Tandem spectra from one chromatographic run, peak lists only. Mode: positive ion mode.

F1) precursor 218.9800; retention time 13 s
84.0808 2
84.9597 3
134.9989 3
162.9942 3
172.9778 4
190.9886 21
191.9892 2
200.9727 16
201.9740 2
218.9837 100

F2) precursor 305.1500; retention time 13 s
106.9508 12
122.9244 100
142.9482 3
169.9856 33
191.0765 24
236.9055 10
237.0301 5
237.0691 52
283.0357 3
299.9908 3

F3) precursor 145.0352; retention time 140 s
62.9294 3
84.9597 19
97.0074 8
102.9702 2
104.0084 5
120.9651 2
121.9660 16
122.0191 100
126.9553 5

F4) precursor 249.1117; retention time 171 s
74.0981 4
77.9921 5
80.1056 5
175.0750 11
185.9277 35
203.9379 79
208.9436 75
225.9150 7
226.9543 100

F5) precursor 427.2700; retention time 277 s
68.9751 3
83.1189 2
137.9163 2
253.0679 9
286.2326 2
368.2776 3
381.1551 3
427.2667 100

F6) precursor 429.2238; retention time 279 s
65.0448 2
101.0713 2
193.0484 2
249.1083 3
387.2756 3
410.2935 3
429.2251 100

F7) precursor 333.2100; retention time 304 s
67.0546 68
71.0857 100
81.0699 64
99.0802 62
105.0701 56
131.0858 88
133.1017 58
283.2042 60
297.1843 57
315.1972 88

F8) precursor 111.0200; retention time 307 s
70.9421 25
70.9581 30
77.9989 16
87.0041 100
88.0042 85
88.9523 9
88.9684 10
89.0020 13
96.0093 10
97.0095 31

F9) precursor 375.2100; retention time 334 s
57.0623 7
67.0545 7
69.0697 9
79.0544 8
81.0701 13
93.0698 6
95.0857 8
129.0551 11
247.1306 16
375.2140 100

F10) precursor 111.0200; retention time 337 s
69.9342 8
70.9420 20
70.9581 31
77.9989 21
87.0040 100
88.0042 71
88.9685 10
89.0019 15
96.0093 9
97.0095 32

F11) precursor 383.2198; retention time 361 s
54.0409 5
84.9597 5
86.0387 5
99.9389 5
109.1010 10
192.7819 6
224.1616 6
246.9146 7
297.8797 6
383.2184 100

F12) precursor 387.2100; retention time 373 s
86.0694 1
259.1301 69
260.1334 2
387.2137 100

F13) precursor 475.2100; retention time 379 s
136.9310 27
154.9418 56
172.9521 57
190.9630 20
210.9675 40
228.9786 32
433.2007 46
434.2061 17
457.2040 20
475.2123 100

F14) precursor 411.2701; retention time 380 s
97.0259 14
156.0393 48
169.0468 100
183.0623 9
188.0305 18
241.1041 11
255.1190 10
281.1359 47
295.1517 15
411.2702 30

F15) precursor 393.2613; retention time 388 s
83.0845 2
91.0543 2
151.1114 2
185.1321 2
370.0215 2
393.2610 100

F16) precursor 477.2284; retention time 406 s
136.9312 21
154.9419 50
172.9524 62
190.9623 8
210.9674 32
228.9787 32
345.9147 6
421.2031 5
459.2157 11
477.2271 100

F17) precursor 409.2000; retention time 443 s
331.1344 5
333.1508 20
334.1674 5
335.1663 100
336.1708 13
409.2036 4

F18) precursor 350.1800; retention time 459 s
72.9374 11
90.9476 7
305.1193 13
307.1347 50
308.1444 15
309.1506 100
310.1535 8
325.1452 7
327.1613 70
328.1657 9

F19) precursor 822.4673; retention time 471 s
62.9820 4
86.0965 3
88.9974 23
162.9070 4
184.0732 21
327.2267 100
328.2318 6
430.1738 10
444.1569 4
717.6825 3

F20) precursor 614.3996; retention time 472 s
55.9349 19
72.9374 16
90.9477 9
151.9770 7
275.0719 7
277.0878 9
278.0965 7
332.1429 18
334.1587 100
335.1642 7

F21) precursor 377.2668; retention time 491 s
52.0440 4
68.9017 4
114.9275 5
156.1382 6
185.8065 5
204.1531 5
295.1942 21
313.2043 100
331.2155 45
345.9448 6

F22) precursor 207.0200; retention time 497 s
84.9599 2
113.9637 3
115.9640 100
116.9724 5
133.9746 29
156.9907 4
165.9905 5
184.0014 10

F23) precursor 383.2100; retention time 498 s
172.9906 26
176.9859 56
183.0477 20
187.0059 67
191.0009 100
201.0218 39
205.0169 47
339.1635 20
341.1794 44
342.1816 28

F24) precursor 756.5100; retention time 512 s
86.0965 23
107.9915 6
146.9817 20
184.0733 100
220.9344 6
390.9140 6

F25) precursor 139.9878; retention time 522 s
57.9352 16
72.9373 4
74.0966 7
98.9612 7
113.9636 2
116.9718 100
139.9877 3

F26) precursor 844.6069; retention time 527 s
86.0965 11
124.9997 3
184.0733 100
185.0769 5
264.2685 22
277.1298 2
292.3517 3
640.6642 2

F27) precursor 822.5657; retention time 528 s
68.0589 5
86.0964 37
146.9815 11
184.0732 100
207.9484 7
257.0278 6
298.7761 7
441.0473 7
483.3921 7
631.4179 7

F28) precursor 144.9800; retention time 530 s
62.9294 21
103.9555 11
121.9661 100
144.9821 4

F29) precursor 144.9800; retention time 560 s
62.9294 21
103.9555 12
121.9661 100
144.9821 4

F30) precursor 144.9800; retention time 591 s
62.9295 22
103.9555 11
121.9661 100
144.9820 4

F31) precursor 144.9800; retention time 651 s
62.9294 21
103.9555 13
121.9661 100
144.9822 5

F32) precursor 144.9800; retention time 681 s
62.9294 20
103.9554 11
121.9662 100
144.9820 5

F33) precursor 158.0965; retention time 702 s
51.9310 3
90.9767 42
117.9599 4
158.0965 100

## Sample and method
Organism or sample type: Mus musculus
Instrument: Q Exactive
Sex: female
Material: uterus
Method: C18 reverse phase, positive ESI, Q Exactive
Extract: methanol-water (1:1)
Study: ABX 3D Mouse Plates 17-21
